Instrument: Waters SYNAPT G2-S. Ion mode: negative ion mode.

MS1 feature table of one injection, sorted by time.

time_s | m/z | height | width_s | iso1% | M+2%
10 | 206.974 | 1.6e2 | 14 | - | -
10 | 391.848 | 7.9e1 | 10 | - | -
11 | 206.969 | 1.4e2 | 12 | - | -
11 | 115.944 | 8.5e1 | 14 | - | -
13 | 204.967 | 1.2e2 | 20 | - | -
14 | 411.982 | 1.9e2 | 6 | - | -
15 | 158.961 | 1.1e2 | 10 | - | -
17 | 218.984 | 9.0e1 | 10 | - | -
18 | 180.973 | 1.6e2 | 14 | - | -
18 | 248.961 | 1.3e2 | 14 | - | -
18 | 356.830 | 5.2e1 | 14 | - | -
19 | 178.948 | 1.2e2 | 19 | - | -
19 | 166.911 | 5.2e1 | 7 | - | -
20 | 365.886 | 1.2e2 | 28 | - | -
22 | 155.962 | 6.6e1 | 8 | - | -
24 | 324.096 | 9.5e1 | 16 | - | -
24 | 159.894 | 6.2e1 | 11 | - | -
26 | 289.889 | 1.7e2 | 6 | - | -
26 | 167.919 | 1.3e2 | 7 | - | -
26 | 204.981 | 1.0e2 | 13 | - | -
26 | 118.967 | 9.4e1 | 8 | - | -
27 | 352.855 | 1.1e2 | 22 | - | -
28 | 289.882 | 8.4e1 | 13 | - | -
30 | 310.931 | 2.0e2 | 24 | - | -
30 | 323.859 | 1.4e2 | 5 | - | -
30 | 440.887 | 9.7e1 | 24 | - | -
31 | 102.948 | 1.9e2 | 5 | - | -
32 | 190.929 | 2.3e2 | 5 | - | -
32 | 146.938 | 2.2e2 | 9 | - | -
32 | 240.911 | 2.0e2 | 8 | - | -
32 | 243.877 | 1.6e2 | 18 | - | -
32 | 166.911 | 1.5e2 | 8 | - | -
32 | 228.980 | 1.3e2 | 8 | - | -
32 | 324.859 | 9.7e1 | 12 | - | -
33 | 175.959 | 1.8e2 | 14 | - | -
35 | 218.946 | 7.5e1 | 21 | - | -
36 | 151.920 | 1.5e2 | 6 | - | -
36 | 161.926 | 1.2e2 | 9 | - | -
36 | 248.959 | 1.1e2 | 8 | - | -
36 | 167.918 | 1.1e2 | 16 | - | -
37 | 180.912 | 1.3e2 | 21 | - | -
37 | 184.950 | 6.6e1 | 16 | - | -
38 | 222.923 | 1.6e2 | 10 | - | -
38 | 163.941 | 1.1e2 | 18 | - | -
38 | 158.893 | 8.3e1 | 7 | - | -
39 | 189.040 | 1.5e2 | 15 | - | -
39 | 117.935 | 7.3e1 | 21 | - | -
40 | 160.892 | 1.4e2 | 14 | - | -
42 | 180.974 | 1.6e2 | 6 | - | -
42 | 178.950 | 1.4e2 | 3 | - | -
43 | 268.929 | 7.5e1 | 7 | - | -
43 | 185.883 | 5.2e1 | 7 | - | -
44 | 209.027 | 1.4e2 | 11 | - | -
44 | 206.974 | 1.2e2 | 19 | - | -
44 | 352.854 | 1.2e2 | 8 | - | -
44 | 411.978 | 1.1e2 | 9 | - | -
44 | 323.857 | 9.4e1 | 10 | - | -
47 | 243.881 | 9.8e1 | 9 | - | -
47 | 427.855 | 9.7e1 | 7 | - | -
48 | 316.949 | 8.9e1 | 15 | - | -
48 | 343.917 | 8.8e1 | 9 | - | -
49 | 204.966 | 1.7e2 | 36 | - | -
49 | 631.178 | 1.1e2 | 10 | - | -
49 | 320.887 | 1.1e2 | 8 | - | -
50 | 114.988 | 7.7e1 | 9 | - | -
50 | 348.906 | 7.4e1 | 17 | - | -
52 | 151.012 | 1.3e2 | 20 | - | -
52 | 365.888 | 1.1e2 | 9 | - | -
53 | 189.039 | 2.0e2 | 22 | - | -
53 | 164.926 | 1.5e2 | 15 | - | -
54 | 180.913 | 1.5e2 | 8 | - | -
55 | 324.095 | 1.2e2 | 9 | - | -
55 | 297.900 | 1.0e2 | 10 | - | -
57 | 134.048 | 7.7e1 | 11 | - | -
57 | 313.059 | 5.9e1 | 9 | - | -
60 | 150.915 | 1.6e2 | 12 | - | -
60 | 240.907 | 9.4e1 | 9 | - | -
60 | 184.949 | 6.8e1 | 6 | - | -
62 | 178.978 | 1.0e2 | 14 | - | -
64 | 180.972 | 2.1e2 | 14 | - | -
64 | 212.982 | 1.5e2 | 4 | - | -
64 | 143.935 | 9.7e1 | 16 | - | -
65 | 289.884 | 1.9e2 | 8 | - | -
65 | 211.909 | 1.3e2 | 13 | - | -
65 | 320.886 | 1.1e2 | 10 | - | -
65 | 159.893 | 9.2e1 | 23 | - | -
66 | 248.961 | 1.5e2 | 11 | - | -
68 | 130.041 | 9.3e1 | 16 | - | -
69 | 291.884 | 1.8e2 | 10 | - | -
70 | 115.944 | 7.4e1 | 17 | - | -
71 | 378.918 | 1.7e2 | 12 | - | -
71 | 248.901 | 1.1e2 | 14 | - | -
72 | 268.929 | 1.4e2 | 10 | - | -
73 | 112.985 | 2.1e2 | 12 | - | -
73 | 212.984 | 1.3e2 | 10 | - | -
74 | 160.892 | 1.3e2 | 14 | - | -
74 | 204.980 | 1.1e2 | 17 | - | -
75 | 118.966 | 9.7e1 | 7 | - | -
75 | 178.052 | 8.7e1 | 12 | - | -
76 | 323.855 | 1.7e2 | 7 | - | -
76 | 175.959 | 1.5e2 | 30 | - | -
77 | 631.188 | 1.7e2 | 21 | - | -
77 | 243.878 | 1.3e2 | 20 | - | -
79 | 103.015 | 1.5e2 | 17 | - | -
80 | 101.940 | 2.2e2 | 17 | - | -
80 | 235.922 | 2.0e2 | 11 | - | -
80 | 178.978 | 1.3e2 | 17 | - | -
81 | 146.937 | 1.2e2 | 37 | - | -
81 | 343.912 | 9.2e1 | 7 | - | -
82 | 209.029 | 1.9e2 | 11 | - | -
82 | 324.094 | 9.6e1 | 15 | - | -
83 | 162.894 | 1.7e2 | 7 | - | -
83 | 156.894 | 1.3e2 | 13 | - | -
83 | 102.948 | 1.2e2 | 13 | - | -
83 | 359.870 | 9.7e1 | 7 | - | -
83 | 218.997 | 6.9e1 | 7 | - | -
84 | 222.924 | 1.4e2 | 41 | - | -
85 | 240.908 | 1.6e2 | 12 | - | -
85 | 150.915 | 1.1e2 | 15 | - | -
86 | 320.886 | 1.6e2 | 4 | - | -
86 | 218.947 | 1.1e2 | 12 | - | -
86 | 149.908 | 1.1e2 | 9 | - | -
86 | 163.941 | 7.0e1 | 13 | - | -
87 | 316.951 | 8.0e1 | 13 | - | -
91 | 180.911 | 9.5e1 | 15 | - | -
93 | 206.972 | 1.4e2 | 28 | - | -
93 | 204.982 | 1.2e2 | 9 | - | -
94 | 378.920 | 1.4e2 | 11 | - | -
94 | 632.189 | 1.1e2 | 5 | - | -
94 | 514.894 | 7.9e1 | 13 | - | -
95 | 167.917 | 1.1e2 | 19 | - | -
95 | 178.947 | 6.4e1 | 9 | - | -
96 | 180.972 | 1.5e2 | 5 | - | -
96 | 397.859 | 5.4e1 | 7 | - | -
97 | 164.927 | 1.9e2 | 9 | - | -
97 | 243.881 | 1.3e2 | 11 | - | -
98 | 631.179 | 1.2e2 | 9 | - | -
98 | 365.889 | 7.8e1 | 6 | - | -
99 | 189.039 | 1.9e2 | 10 | - | -
101 | 186.930 | 9.6e1 | 12 | - | -
101 | 365.880 | 9.1e1 | 9 | - | -
102 | 440.890 | 1.0e2 | 25 | - | -
102 | 164.894 | 6.1e1 | 13 | - | -
103 | 130.040 | 9.0e1 | 5 | - | -
104 | 323.855 | 1.2e2 | 23 | - | -
105 | 161.924 | 9.3e1 | 12 | - | -
107 | 209.029 | 1.2e2 | 5 | - | -
107 | 211.908 | 1.2e2 | 6 | - | -
108 | 204.967 | 2.2e2 | 7 | - | -
108 | 247.892 | 7.8e1 | 11 | - | -
109 | 102.971 | 2.3e2 | 12 | - | -
109 | 631.188 | 1.5e2 | 19 | - | -
109 | 151.012 | 1.3e2 | 18 | - | -
110 | 212.983 | 1.9e2 | 7 | - | -
110 | 343.916 | 1.2e2 | 10 | - | -
112 | 365.885 | 1.5e2 | 7 | - | -
112 | 378.915 | 1.2e2 | 11 | - | -
112 | 159.893 | 5.3e1 | 6 | - | -
113 | 190.926 | 1.5e2 | 3 | - | -
114 | 218.981 | 9.0e1 | 21 | - | -
114 | 244.998 | 8.0e1 | 10 | - | -
115 | 175.958 | 1.2e2 | 11 | - | -
115 | 240.905 | 1.1e2 | 18 | - | -
115 | 178.948 | 1.1e2 | 31 | - | -
115 | 160.892 | 1.0e2 | 12 | - | -
115 | 218.948 | 9.4e1 | 27 | - | -
115 | 391.841 | 6.5e1 | 9 | - | -
116 | 209.029 | 1.6e2 | 7 | - | -
116 | 178.979 | 1.3e2 | 8 | - | -
117 | 180.912 | 1.2e2 | 10 | - | -
118 | 149.907 | 1.4e2 | 4 | - | -
118 | 359.871 | 1.2e2 | 23 | - | -
118 | 397.861 | 5.3e1 | 6 | - | -
119 | 243.881 | 1.1e2 | 18 | - | -
120 | 130.040 | 7.0e1 | 12 | - | -
120 | 148.898 | 6.1e1 | 11 | - | -
121 | 324.094 | 1.4e2 | 14 | - | -
121 | 159.893 | 9.9e1 | 12 | - | -
124 | 146.940 | 1.6e2 | 8 | - | -
124 | 206.973 | 1.4e2 | 13 | - | -
125 | 175.960 | 2.2e2 | 8 | - | -
127 | 248.962 | 1.4e2 | 11 | - | -
127 | 343.913 | 1.4e2 | 7 | - | -
127 | 222.924 | 1.4e2 | 16 | - | -
127 | 365.882 | 1.1e2 | 12 | - | -
128 | 176.962 | 1.6e2 | 3 | - | -
128 | 146.937 | 1.2e2 | 10 | - | -
129 | 218.982 | 1.8e2 | 12 | - | -
129 | 167.918 | 1.6e2 | 3 | - | -
130 | 212.983 | 2.2e2 | 23 | - | -
130 | 158.979 | 8.9e1 | 11 | - | -
132 | 164.927 | 1.4e2 | 10 | - | -
134 | 206.971 | 1.2e2 | 9 | - | -
134 | 150.915 | 1.0e2 | 28 | - | -
134 | 115.945 | 5.9e1 | 11 | - | -
135 | 117.934 | 1.2e2 | 9 | - | -
135 | 118.967 | 7.4e1 | 9 | - | -
136 | 101.941 | 2.2e2 | 6 | - | -
136 | 323.855 | 9.9e1 | 10 | - | -
137 | 320.934 | 1.2e2 | 26 | - | -
137 | 440.888 | 1.2e2 | 7 | - | -
138 | 207.930 | 1.8e2 | 9 | - | -
141 | 163.941 | 1.7e2 | 7 | - | -
141 | 190.929 | 8.9e1 | 7 | - | -
142 | 378.918 | 1.8e2 | 6 | - | -
145 | 134.048 | 8.5e1 | 9 | - | -
146 | 204.123 | 2.4e2 | 4 | - | -
146 | 240.908 | 9.3e1 | 7 | - | -
146 | 316.947 | 8.8e1 | 8 | - | -
147 | 212.982 | 2.0e2 | 15 | - | -
149 | 631.189 | 2.4e2 | 5 | - | -
150 | 204.032 | 1.2e2 | 14 | - | -
150 | 178.977 | 9.8e1 | 18 | - | -
151 | 167.032 | 1.2e2 | 7 | - | -
152 | 102.971 | 1.9e2 | 26 | - | -
152 | 283.986 | 1.4e2 | 8 | - | -
153 | 175.958 | 1.8e2 | 12 | - | -
154 | 310.931 | 2.2e2 | 40 | - | -
156 | 248.960 | 2.1e2 | 7 | - | -
158 | 164.927 | 8.5e1 | 19 | - | -
160 | 172.097 | 1.2e2 | 9 | - | -
160 | 162.893 | 1.2e2 | 10 | - | -
165 | 131.036 | 9.8e1 | 5 | - | -
167 | 180.973 | 2.1e2 | 12 | - | -
167 | 228.978 | 1.1e2 | 13 | - | -
168 | 631.184 | 2.4e2 | 19 | - | -
168 | 320.935 | 1.4e2 | 17 | - | -
168 | 184.097 | 9.3e1 | 7 | - | -
169 | 194.907 | 2.0e2 | 14 | - | -
169 | 151.012 | 1.7e2 | 21 | - | -
170 | 212.985 | 1.3e2 | 19 | - | -
170 | 206.972 | 1.3e2 | 25 | - | -
171 | 1005.145 | 1.6e2 | 9 | - | -
171 | 207.931 | 1.2e2 | 10 | - | -
172 | 175.961 | 1.6e2 | 8 | - | -
172 | 120.057 | 8.2e1 | 12 | - | -
173 | 172.098 | 1.1e2 | 7 | - | -
174 | 134.048 | 1.2e2 | 8 | - | -
174 | 171.956 | 1.1e2 | 11 | - | -
175 | 178.050 | 1.4e2 | 16 | - | -
178 | 343.915 | 1.5e2 | 8 | - | -
178 | 130.041 | 1.1e2 | 26 | - | -
179 | 273.062 | 1.4e2 | 10 | - | -
180 | 296.617 | 1.3e2 | 9 | - | -
181 | 320.885 | 1.4e2 | 8 | - | -
182 | 178.978 | 1.0e2 | 7 | - | -
200 | 442.141 | 2.3e2 | 7 | - | -
203 | 440.393 | 2.0e2 | 8 | - | -
204 | 434.926 | 2.0e2 | 9 | - | -
205 | 437.820 | 2.3e2 | 10 | - | -
205 | 440.096 | 2.0e2 | 6 | - | -
207 | 438.170 | 2.2e2 | 10 | - | -
207 | 450.570 | 2.2e2 | 12 | - | -
207 | 909.603 | 1.8e2 | 7 | - | -
207 | 438.306 | 1.4e2 | 7 | - | -
208 | 437.913 | 2.3e2 | 10 | - | -
208 | 440.858 | 1.5e2 | 9 | - | -
209 | 145.931 | 2.0e2 | 9 | - | -
212 | 439.322 | 2.0e2 | 7 | - | -
212 | 438.768 | 1.9e2 | 10 | - | -
212 | 175.958 | 1.6e2 | 10 | - | -
213 | 102.971 | 2.0e2 | 16 | - | -
213 | 450.188 | 1.6e2 | 10 | - | -
214 | 434.992 | 1.4e2 | 6 | - | -
217 | 450.253 | 1.9e2 | 5 | - | -
218 | 450.475 | 2.0e2 | 13 | - | -
218 | 439.062 | 1.9e2 | 10 | - | -
218 | 439.007 | 1.5e2 | 14 | - | -
220 | 450.502 | 2.0e2 | 11 | - | -
220 | 440.219 | 1.6e2 | 15 | - | -
220 | 457.979 | 1.5e2 | 7 | - | -
223 | 204.980 | 1.7e2 | 56 | - | -
224 | 954.445 | 1.8e2 | 11 | - | -
225 | 266.150 | 2.2e2 | 6 | - | -
226 | 450.601 | 1.6e2 | 6 | - | -
227 | 450.528 | 1.6e2 | 9 | - | -
228 | 499.172 | 2.3e2 | 10 | - | -
229 | 454.070 | 1.1e2 | 8 | - | -
230 | 151.012 | 1.9e2 | 22 | - | -
230 | 439.151 | 1.4e2 | 11 | - | -
230 | 145.930 | 1.1e2 | 10 | - | -
235 | 594.242 | 2.0e2 | 33 | - | -
236 | 213.014 | 1.5e2 | 7 | - | -
237 | 449.141 | 2.2e2 | 6 | - | -
237 | 242.944 | 1.3e2 | 11 | - | -
239 | 499.169 | 1.9e2 | 12 | - | -
239 | 320.036 | 1.3e2 | 9 | - | -
241 | 400.997 | 8.4e1 | 7 | - | -
244 | 130.040 | 1.6e2 | 22 | - | -
247 | 297.243 | 1.1e2 | 5 | - | -
249 | 249.085 | 1.6e2 | 13 | - | -
249 | 200.995 | 1.1e2 | 8 | - | -
249 | 401.003 | 1.1e2 | 10 | - | -
250 | 178.050 | 1.9e2 | 7 | - | -
251 | 187.098 | 2.2e2 | 12 | - | -
251 | 267.145 | 1.9e2 | 23 | - | -
251 | 242.943 | 9.0e1 | 7 | - | -
252 | 499.719 | 2.3e2 | 22 | - | -
252 | 337.205 | 1.9e2 | 23 | - | -
252 | 168.988 | 1.4e2 | 10 | - | -
255 | 120.056 | 1.4e2 | 29 | - | -
256 | 228.980 | 1.6e2 | 8 | - | -
258 | 313.061 | 1.8e2 | 5 | - | -
258 | 955.446 | 8.8e1 | 7 | - | -
259 | 224.066 | 2.2e2 | 6 | - | -
259 | 361.167 | 2.1e2 | 22 | - | -
259 | 117.928 | 1.4e2 | 5 | - | -
259 | 419.170 | 1.4e2 | 15 | - | -
259 | 248.960 | 1.3e2 | 6 | - | -
259 | 401.000 | 1.2e2 | 14 | - | -
260 | 127.014 | 1.2e2 | 14 | - | -
261 | 421.221 | 1.4e2 | 10 | - | -
261 | 168.001 | 1.2e2 | 18 | - | -
263 | 135.970 | 1.8e2 | 20 | - | -
263 | 337.038 | 6.6e1 | 10 | - | -
264 | 192.928 | 9.5e1 | 12 | - | -
266 | 793.386 | 1.9e2 | 12 | - | -
267 | 190.045 | 9.1e1 | 14 | - | -
268 | 297.154 | 2.3e2 | 11 | - | -
268 | 449.145 | 1.3e2 | 6 | - | -
268 | 134.035 | 1.3e2 | 52 | - | -
269 | 323.188 | 2.3e2 | 4 | - | -
269 | 321.046 | 1.4e2 | 10 | - | -
269 | 954.452 | 1.3e2 | 13 | - | -
269 | 469.158 | 9.0e1 | 8 | - | -
269 | 441.248 | 8.8e1 | 7 | - | -
271 | 196.984 | 2.3e2 | 12 | - | -
271 | 186.113 | 1.4e2 | 5 | - | -
272 | 500.221 | 1.4e2 | 13 | - | -
272 | 131.035 | 9.8e1 | 16 | - | -
273 | 121.028 | 1.0e2 | 10 | - | -
274 | 594.239 | 1.7e2 | 9 | - | -
274 | 313.058 | 8.0e1 | 13 | - | -
275 | 337.207 | 2.3e2 | 9 | - | -
275 | 792.377 | 2.0e2 | 12 | - | -
275 | 248.959 | 1.3e2 | 14 | - | -
277 | 171.958 | 2.2e2 | 44 | - | -
280 | 219.000 | 1.4e2 | 8 | - | -
281 | 327.218 | 2.2e2 | 11 | - | -
281 | 228.979 | 1.3e2 | 9 | - | -
283 | 485.278 | 1.1e2 | 5 | - | -
284 | 441.252 | 2.2e2 | 10 | - | -
284 | 103.014 | 1.7e2 | 10 | - | -
285 | 118.924 | 1.9e2 | 36 | - | -
285 | 133.052 | 1.4e2 | 12 | - | -
285 | 836.576 | 1.1e2 | 13 | - | -
286 | 178.050 | 1.5e2 | 10 | - | -
286 | 299.221 | 1.3e2 | 6 | - | -
288 | 168.988 | 9.2e1 | 27 | - | -
289 | 793.408 | 1.4e2 | 10 | - | -
290 | 249.111 | 9.0e1 | 11 | - | -
291 | 228.975 | 8.2e1 | 20 | - | -
292 | 456.087 | 2.0e2 | 17 | - | -
292 | 140.939 | 1.7e2 | 16 | - | -
292 | 114.934 | 1.4e2 | 16 | - | -
293 | 100.933 | 1.8e2 | 24 | - | -
293 | 929.363 | 1.3e2 | 6 | - | -
293 | 341.232 | 1.2e2 | 10 | - | -
294 | 333.134 | 2.0e2 | 15 | - | -
295 | 186.114 | 9.7e1 | 13 | - | -
296 | 267.143 | 2.1e2 | 10 | - | -
296 | 420.171 | 1.4e2 | 20 | - | -
296 | 321.041 | 1.3e2 | 10 | - | -
297 | 291.163 | 8.8e1 | 6 | - | -
300 | 315.254 | 2.2e2 | 10 | - | -
300 | 216.853 | 1.3e2 | 18 | - | -
301 | 194.906 | 1.9e2 | 19 | - | -
301 | 178.049 | 1.4e2 | 4 | - | -
301 | 499.176 | 1.3e2 | 10 | - | -
302 | 431.192 | 2.0e2 | 6 | - | -
303 | 397.230 | 1.5e2 | 10 | - | -
303 | 671.428 | 1.4e2 | 6 | - | -
304 | 391.224 | 1.7e2 | 18 | - | -
305 | 301.157 | 2.4e2 | 29 | - | -
305 | 379.269 | 1.7e2 | 12 | - | -
306 | 145.051 | 1.5e2 | 11 | - | -
308 | 281.248 | 2.0e2 | 11 | - | -
310 | 326.187 | 1.9e2 | 14 | - | -
310 | 499.174 | 1.2e2 | 9 | - | -
311 | 218.998 | 2.1e2 | 10 | - | -
311 | 669.457 | 1.7e2 | 5 | - | -
311 | 147.067 | 1.7e2 | 14 | - | -
311 | 135.970 | 1.7e2 | 14 | - | -
311 | 349.235 | 1.5e2 | 7 | - | -
311 | 837.582 | 1.4e2 | 20 | - | -
311 | 813.367 | 1.3e2 | 12 | - | -
312 | 397.225 | 2.3e2 | 36 | - | -
312 | 157.051 | 1.6e2 | 7 | - | -
312 | 148.051 | 1.3e2 | 7 | - | -
313 | 131.036 | 2.0e2 | 17 | - | -
313 | 813.379 | 1.4e2 | 8 | - | -
313 | 206.897 | 1.1e2 | 9 | - | -
314 | 443.300 | 1.1e2 | 11 | - | -
314 | 228.979 | 1.1e2 | 9 | - | -
316 | 140.940 | 2.1e2 | 10 | - | -
316 | 120.056 | 1.9e2 | 14 | - | -
317 | 307.196 | 1.3e2 | 4 | - | -
319 | 440.890 | 1.6e2 | 8 | - | -
321 | 270.866 | 2.2e2 | 9 | - | -
322 | 114.933 | 2.2e2 | 12 | - | -
